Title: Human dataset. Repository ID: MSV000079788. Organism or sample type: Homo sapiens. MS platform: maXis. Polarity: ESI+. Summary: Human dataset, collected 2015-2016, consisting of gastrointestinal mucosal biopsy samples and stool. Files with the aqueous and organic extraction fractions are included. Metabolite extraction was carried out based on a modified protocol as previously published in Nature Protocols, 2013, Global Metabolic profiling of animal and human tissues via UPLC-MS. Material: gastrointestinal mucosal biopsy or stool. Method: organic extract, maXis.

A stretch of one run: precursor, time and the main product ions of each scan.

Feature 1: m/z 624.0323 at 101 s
125.9898  12; 289.9407  13; 290.9253  15; 291.9369  12; 331.9529  21; 351.9596  16; 353.9533  12; 393.9702  34; 413.9754  22; 415.9705  23; 455.9864  26; 457.9820  12; 475.9929  35; 477.9870  66; 540.0047  120; 541.0062  19; 558.0157  53; 622.0283  1000; 624.0319  35

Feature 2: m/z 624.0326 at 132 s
274.9290  10; 289.9430  13; 331.9523  18; 351.9576  11; 373.9622  11; 393.9688  38; 413.9753  26; 415.9719  19; 455.9846  29; 457.9838  13; 475.9922  34; 477.9880  49; 540.0049  137; 541.0093  23; 558.0157  39; 622.0283  1000; 624.0316  26

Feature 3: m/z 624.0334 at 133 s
269.9348  12; 289.9411  16; 291.9352  14; 329.9535  10; 331.9520  23; 333.9480  11; 351.9589  19; 393.9682  45; 413.9754  23; 415.9713  23; 455.9862  41; 457.9812  11; 475.9907  52; 477.9874  62; 540.0048  152; 541.0061  23; 558.0137  42; 622.0284  1000; 624.0322  27

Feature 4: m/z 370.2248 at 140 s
95.0885  130; 99.1118  139; 107.0830  164; 110.0697  1000; 119.0880  187; 120.9762  157; 129.1003  501; 130.0990  164; 141.0031  108; 142.1170  115; 144.0669  139; 144.0992  116; 144.9080  115; 147.1105  182; 149.0652  113; 155.0928  406; 155.1164  174; 156.0939  190; 161.1317  108; 170.0584  151; 176.9233  108; 185.0891  175; 185.1392  115; 198.1228  110; 199.8448  113; 232.0639  161; 237.0874  115; 247.9275  257; 249.0981  166; 266.1261  505; 271.1426  136; 291.8167  111; 302.9019  113; 311.9427  118; 325.1544  113; 344.1689  174

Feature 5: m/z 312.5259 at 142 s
84.0795  151; 112.0832  163; 120.0795  281; 129.1001  259; 130.0908  151; 131.0948  166; 134.9626  141; 139.0389  156; 143.1202  183; 150.9472  159; 156.0674  139; 158.0880  144; 163.0297  154; 169.0619  139; 175.1185  1000; 176.0360  139; 177.1005  163; 186.8499  207; 198.0392  154; 199.1079  410; 201.1206  529; 212.1366  154; 215.1182  141; 218.1229  173; 226.1505  144; 227.1045  598; 230.0726  144; 244.1609  190; 248.8800  146; 254.1601  198; 255.1442  415; 263.1695  144; 272.1692  463; 286.1094  144; 297.1039  161; 304.9361  161

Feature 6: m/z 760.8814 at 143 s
102.0536  73; 130.0504  105; 141.1017  167; 169.0950  278; 170.0993  72; 195.0752  68; 199.0706  66; 213.0852  250; 240.1329  398; 241.0807  166; 242.0867  91; 259.0922  72; 266.1461  66; 276.1527  70; 298.1377  125; 311.1695  74; 316.1133  66; 324.1181  67; 325.1203  73; 342.1278  1000; 343.1305  199; 360.1395  241; 361.1405  89; 408.2223  155; 413.1658  459; 414.1698  122; 426.2329  99; 431.1800  111; 444.2438  362; 479.2583  72; 541.2967  155; 545.7976  121; 612.3337  245; 613.3351  116; 647.3533  80; 683.3702  74

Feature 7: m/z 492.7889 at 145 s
114.0553  257; 129.1015  630; 130.1044  228; 136.0721  338; 159.1119  1000; 169.1338  765; 183.0729  390; 187.1068  385; 188.1074  314; 197.1004  223; 197.1285  495; 198.1288  223; 201.0855  510; 226.1147  267; 228.1686  348; 241.0924  196; 244.1294  321; 244.1671  208; 245.1110  225; 254.1500  311; 262.1389  914; 262.1998  203; 263.1405  216; 282.1434  657; 287.1892  206; 293.6874  206; 300.1545  233; 325.2205  368; 343.1998  373; 375.1761  198; 390.2328  684; 391.2380  201; 437.2383  201; 440.2508  480; 458.2621  333; 489.3015  257

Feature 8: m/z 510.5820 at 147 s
102.0540  137; 110.0697  785; 119.0490  144; 129.0655  121; 136.0747  1000; 137.0791  118; 155.0789  167; 157.1315  244; 158.0912  171; 164.1187  113; 173.0914  214; 175.1169  509; 181.1087  227; 201.0862  311; 209.1028  257; 215.1348  171; 238.1280  132; 243.1340  142; 248.1139  237; 258.1080  196; 266.1223  413; 269.1231  250; 287.1339  222; 304.1589  358; 337.1612  113; 337.1984  273; 365.1898  182; 367.1722  139; 394.1839  121; 395.1660  133; 408.2300  120; 417.2432  345; 436.2286  241; 465.2593  109; 488.2809  408; 489.2824  166

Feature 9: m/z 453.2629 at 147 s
110.0715  194; 115.0851  458; 120.0787  151; 136.0749  272; 156.0755  1000; 169.0619  153; 174.0845  190; 175.0905  163; 175.1154  188; 183.1469  262; 185.1647  542; 192.0753  150; 197.1265  202; 203.0624  208; 211.1409  163; 213.1605  192; 214.1542  186; 226.1184  297; 227.1107  309; 233.0987  163; 239.1116  198; 240.1195  179; 257.1240  515; 266.1642  146; 281.1380  150; 290.1517  171; 311.1814  171; 330.1740  146; 347.1871  417; 347.6831  231; 354.1743  641; 359.2467  179; 370.2089  252; 385.0666  146; 396.7311  159; 451.2292  146

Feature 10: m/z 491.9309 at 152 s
102.0555  131; 120.0799  172; 129.1017  388; 130.1036  154; 139.0858  140; 147.1134  366; 153.1014  150; 155.0831  111; 157.0582  210; 186.1253  161; 187.1049  180; 195.1110  148; 199.0706  145; 203.0638  129; 212.1046  125; 213.1584  131; 217.0833  139; 226.1557  261; 239.1057  191; 244.1634  1000; 245.1689  464; 268.1591  138; 272.0835  148; 290.0940  251; 292.1699  135; 295.1961  146; 301.1607  190; 343.1962  148; 370.1724  172; 379.1933  126; 386.2533  129; 388.1794  113; 396.2256  185; 397.2234  136; 414.2327  371; 467.1538  127

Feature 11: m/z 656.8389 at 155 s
129.1010  196; 147.1155  168; 167.0822  391; 173.1273  177; 184.1055  167; 185.0929  315; 199.0683  158; 212.1024  652; 213.1069  147; 227.0674  276; 245.0803  211; 261.1552  224; 280.1610  196; 282.1854  140; 284.1618  149; 297.1843  165; 324.1133  191; 325.1827  246; 348.1874  259; 387.1969  152; 398.1991  163; 438.1554  198; 439.0566  147; 439.1443  140; 440.2128  139; 456.1727  198; 481.2336  140; 499.2455  155; 517.2635  185; 534.8077  289; 535.3049  160; 569.2598  144; 570.2559  150; 628.3370  140; 645.3562  1000; 646.3576  576

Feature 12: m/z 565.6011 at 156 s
102.0555  200; 103.0528  127; 104.0514  122; 110.0740  127; 129.0612  116; 129.1015  1000; 130.0876  132; 130.1039  107; 147.1102  413; 185.0873  132; 187.1421  317; 197.1269  146; 209.0922  130; 213.0855  554; 215.1393  488; 216.1359  179; 226.1171  296; 240.1330  258; 243.1294  178; 244.1274  323; 262.1394  332; 263.0994  244; 314.1777  125; 330.1464  118; 341.1761  117; 344.1266  155; 355.1631  211; 371.1632  116; 379.1949  113; 387.1978  108; 409.2063  184; 411.1768  108; 413.2074  181; 415.1679  168; 537.3040  241; 544.2106  208

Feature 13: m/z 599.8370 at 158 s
127.0856  430; 128.0879  282; 131.0829  244; 141.0634  442; 147.1124  290; 155.0815  483; 159.0737  241; 169.1344  721; 170.1327  250; 187.1089  227; 197.1279  405; 198.0858  746; 224.1016  250; 230.1501  270; 240.0964  585; 248.1602  619; 249.1632  245; 252.0956  264; 270.1052  242; 284.1591  297; 294.1808  238; 312.1511  346; 313.1535  380; 318.1383  229; 323.2035  244; 330.1654  384; 351.1996  226; 361.2433  303; 413.2028  417; 443.7640  313; 474.3342  229; 492.2876  1000; 492.7955  322; 493.2993  227; 498.2900  385; 526.2814  409

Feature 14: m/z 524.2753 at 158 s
120.0791  255; 129.1025  321; 130.0847  97; 136.0762  149; 138.0928  99; 141.1008  178; 147.1131  116; 155.1169  461; 159.1131  180; 183.1110  604; 187.1091  94; 200.1371  1000; 209.0914  175; 217.0926  241; 217.1316  472; 226.1160  135; 229.1200  167; 244.1246  186; 245.1275  259; 246.1350  97; 251.1020  102; 261.1543  189; 263.1350  139; 266.1479  186; 298.1374  97; 314.1486  465; 316.1742  111; 332.1593  241; 333.1610  158; 355.1533  124; 372.1840  206; 390.2011  220; 391.1963  140; 407.2206  94; 410.7081  242; 413.2144  120

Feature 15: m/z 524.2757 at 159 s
102.0523  114; 120.0798  207; 129.0994  161; 136.0753  107; 138.0880  187; 141.1015  122; 147.1117  210; 155.1171  408; 157.0954  106; 169.0966  93; 171.1452  115; 175.1233  99; 183.1103  196; 193.0801  104; 195.1068  118; 200.1384  1000; 201.1389  97; 207.1105  117; 209.0902  213; 217.0918  127; 217.1320  367; 218.1337  105; 228.1329  119; 239.1439  111; 244.1216  101; 245.1263  211; 261.1581  157; 263.1368  129; 314.1469  162; 316.1699  123; 332.1567  176; 343.1617  141; 390.2024  92; 410.7152  234; 411.2074  109; 431.2263  92

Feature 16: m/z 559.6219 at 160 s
120.0798  1000; 129.1018  450; 136.0724  172; 139.0483  123; 143.1164  136; 155.0793  345; 169.1335  155; 175.1166  126; 185.0848  157; 211.1441  176; 215.1006  201; 217.1361  130; 218.1082  142; 223.1572  172; 226.1158  421; 226.1549  338; 227.1661  136; 229.1659  138; 241.1000  159; 243.1339  157; 249.1210  212; 268.1753  131; 270.1451  123; 277.1147  333; 307.1060  126; 315.1689  239; 316.1673  142; 329.1501  186; 340.1451  121; 426.2186  138; 443.2668  131; 447.7212  131; 449.2154  140; 458.1492  172; 464.2496  126; 516.2533  159

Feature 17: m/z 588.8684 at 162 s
101.0689  172; 110.0684  142; 129.1013  192; 130.0842  207; 147.1116  425; 156.0112  208; 169.1314  1000; 170.1361  298; 183.1452  209; 197.1276  950; 200.1436  196; 211.1424  300; 228.1337  240; 260.1939  675; 261.1990  152; 284.1541  160; 285.0154  190; 294.1805  229; 298.1757  181; 299.1748  143; 307.0038  177; 325.1841  509; 326.1867  249; 395.1886  156; 422.2377  280; 423.2420  155; 424.2564  225; 470.3357  380; 471.3352  175; 490.8046  338; 511.2856  173; 521.3035  206; 539.3372  937; 539.8375  431; 540.3381  161; 557.3698  191

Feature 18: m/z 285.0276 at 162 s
92.0511  144; 93.0534  10; 108.0462  964; 109.0495  73; 130.0188  134; 131.0204  11; 132.0163  31; 156.0142  1000; 157.0171  72; 158.0103  37; 184.0784  18; 219.0470  19; 285.0281  13

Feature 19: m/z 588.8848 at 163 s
92.0489  41; 108.0458  62; 129.1060  48; 130.0195  44; 130.0898  31; 147.1149  81; 156.0141  420; 157.0170  35; 158.0104  34; 169.1353  114; 183.1519  32; 197.0793  37; 197.1310  94; 260.2021  44; 285.0263  498; 285.1340  43; 285.1657  31; 286.0304  50; 287.0245  113; 294.1860  34; 297.1680  44; 307.0080  1000; 308.0098  74; 309.0039  72; 322.9731  85; 324.9709  34; 325.0164  37; 325.1953  94; 340.9856  56; 358.9949  65; 379.0037  31; 422.2496  55; 521.3245  34; 539.3500  48; 539.8541  48; 540.3518  57

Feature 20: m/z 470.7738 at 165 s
108.0500  65; 110.0734  114; 120.0823  520; 132.0865  67; 133.0703  66; 147.1134  86; 156.0148  369; 156.0400  64; 159.0806  84; 169.1019  68; 171.1186  81; 171.1383  64; 173.1303  82; 175.1224  90; 177.0739  68; 181.1150  94; 185.1193  1000; 186.1217  222; 187.1190  63; 199.9715  68; 201.1294  66; 209.0767  97; 211.0994  77; 225.0713  64; 233.1723  76; 248.1728  111; 269.1508  83; 282.1169  62; 285.0331  123; 307.0114  108; 313.1044  63; 332.1624  70; 429.2242  66; 446.2794  82; 469.1156  86; 469.2542  82

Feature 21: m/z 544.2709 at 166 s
108.0427  384; 120.0779  771; 129.0983  237; 132.0760  156; 147.1160  174; 148.1521  130; 156.0068  1000; 158.0927  240; 171.1113  325; 175.0848  169; 175.1127  165; 181.0878  134; 184.0707  165; 203.1140  270; 221.0809  177; 230.1467  168; 231.1056  165; 244.1629  133; 245.1247  154; 248.1569  604; 257.0684  127; 267.1122  475; 268.1096  133; 276.1604  141; 285.0140  584; 287.0152  186; 295.1075  315; 299.1697  137; 300.2227  139; 330.1771  168; 333.0773  203; 344.1917  144; 349.2010  219; 410.2282  182; 446.2614  234; 485.0834  126

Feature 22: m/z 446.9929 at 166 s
65.0037  92; 90.8763  85; 103.0515  85; 108.0417  108; 120.0764  96; 140.1410  92; 151.0723  87; 156.0081  1000; 157.0105  135; 157.1002  94; 166.0748  91; 171.0818  92; 173.0321  91; 185.7866  85; 197.1258  107; 207.0552  99; 219.0959  104; 233.1589  116; 233.9939  90; 235.0633  95; 242.1925  99; 265.1466  89; 285.0148  221; 286.0174  125; 287.0112  136; 312.3321  86; 322.9644  413; 324.9600  146; 328.9771  90; 340.9778  334; 342.9734  148; 356.2005  90; 358.9811  327; 359.9830  110; 360.9780  182; 376.9914  95

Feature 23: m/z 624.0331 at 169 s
331.9529  18; 333.9441  10; 351.9562  12; 393.9697  28; 413.9767  21; 415.9697  21; 455.9859  28; 457.9832  10; 475.9944  28; 477.9870  55; 540.0046  117; 541.0078  19; 558.0167  38; 622.0285  1000; 622.1100  16; 624.0344  29

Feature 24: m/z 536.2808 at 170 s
104.0514  292; 105.0681  54; 120.0795  551; 121.0824  98; 129.1024  135; 130.0640  118; 130.0842  68; 132.0782  104; 147.1117  193; 158.0951  61; 171.1112  115; 181.0959  154; 185.0892  52; 199.1064  55; 201.1206  47; 203.1165  81; 206.0988  574; 207.1081  127; 217.1326  55; 230.1477  165; 233.1633  122; 248.1597  329; 251.1199  1000; 252.1229  184; 261.1587  93; 264.1331  51; 279.1154  162; 280.1183  48; 282.1444  162; 300.1558  68; 330.1798  111; 349.2072  195; 359.1898  90; 428.2496  103; 446.2594  457; 447.2610  126

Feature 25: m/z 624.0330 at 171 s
289.9428  15; 290.9272  10; 331.9522  19; 333.9476  11; 351.9590  21; 353.9540  17; 373.9634  12; 393.9691  53; 413.9759  24; 415.9719  22; 455.9852  32; 475.9930  39; 477.9880  66; 540.0052  136; 541.0054  21; 558.0154  53; 559.0199  11; 622.0291  1000; 624.0325  25

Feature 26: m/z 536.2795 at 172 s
90.0512  117; 104.0536  198; 110.0681  168; 120.0785  977; 121.0832  164; 129.1019  139; 130.0651  136; 132.0789  160; 136.0726  133; 141.1022  193; 147.1151  133; 171.0293  144; 171.1021  115; 182.0973  162; 187.1108  153; 199.1098  139; 206.0978  660; 206.1332  141; 207.1105  272; 227.0577  137; 233.1634  133; 248.1602  272; 249.1623  166; 251.1198  1000; 261.1583  136; 279.1169  187; 282.1453  218; 293.1321  305; 298.1155  135; 309.1299  144; 331.2073  141; 349.0715  122; 349.2030  168; 359.1888  229; 428.2488  169; 446.2562  422

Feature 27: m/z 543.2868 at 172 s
57.9650  191; 107.0809  181; 120.0800  955; 130.0638  402; 144.1019  518; 161.1291  329; 167.0621  193; 171.1121  304; 177.1034  254; 181.0927  219; 200.1372  239; 206.0997  422; 207.1102  274; 209.0469  259; 238.0832  201; 244.1640  249; 245.0699  420; 245.1309  219; 251.1205  1000; 252.1247  239; 262.1758  261; 279.1195  395; 280.1217  269; 282.1372  357; 305.7003  226; 330.1684  224; 363.2237  188; 365.1750  208; 367.0387  229; 427.1919  188; 441.1960  214; 451.6794  181; 460.2799  304; 472.2979  203; 478.2045  214; 529.1860  196

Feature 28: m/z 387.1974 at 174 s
99.0425  131; 110.0762  120; 111.9737  151; 114.0914  213; 121.0768  122; 123.0413  265; 138.0638  112; 141.0787  122; 141.0998  128; 143.1164  135; 151.0693  120; 153.0819  128; 165.0487  114; 167.0004  126; 169.0825  110; 179.0998  352; 181.0839  278; 183.0628  463; 193.1309  110; 197.1115  112; 209.0509  109; 211.0962  124; 215.0394  139; 222.0332  130; 223.0444  114; 232.9459  120; 249.1026  137; 253.0757  128; 255.1187  1000; 256.1265  278; 297.1655  147; 311.1453  232; 320.1305  124; 328.2119  124; 370.6693  145; 387.1968  286

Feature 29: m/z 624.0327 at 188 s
267.9387  11; 269.9323  11; 289.9409  16; 290.9265  12; 331.9511  19; 351.9590  18; 373.9646  11; 393.9697  35; 395.9675  14; 413.9756  24; 415.9718  40; 455.9844  28; 457.9807  15; 475.9921  40; 477.9888  54; 478.9886  11; 540.0041  131; 541.0062  20; 558.0144  44; 622.0289  1000; 624.0334  37

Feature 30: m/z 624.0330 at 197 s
243.9386  11; 267.9419  13; 269.9378  12; 274.9323  11; 289.9437  24; 291.9387  17; 329.9567  12; 331.9526  24; 333.9489  14; 351.9592  10; 373.9622  10; 393.9693  40; 413.9764  15; 415.9711  23; 455.9874  35; 475.9924  32; 477.9881  67; 540.0053  140; 541.0052  16; 558.0156  48; 622.0295  1000; 624.0331  34
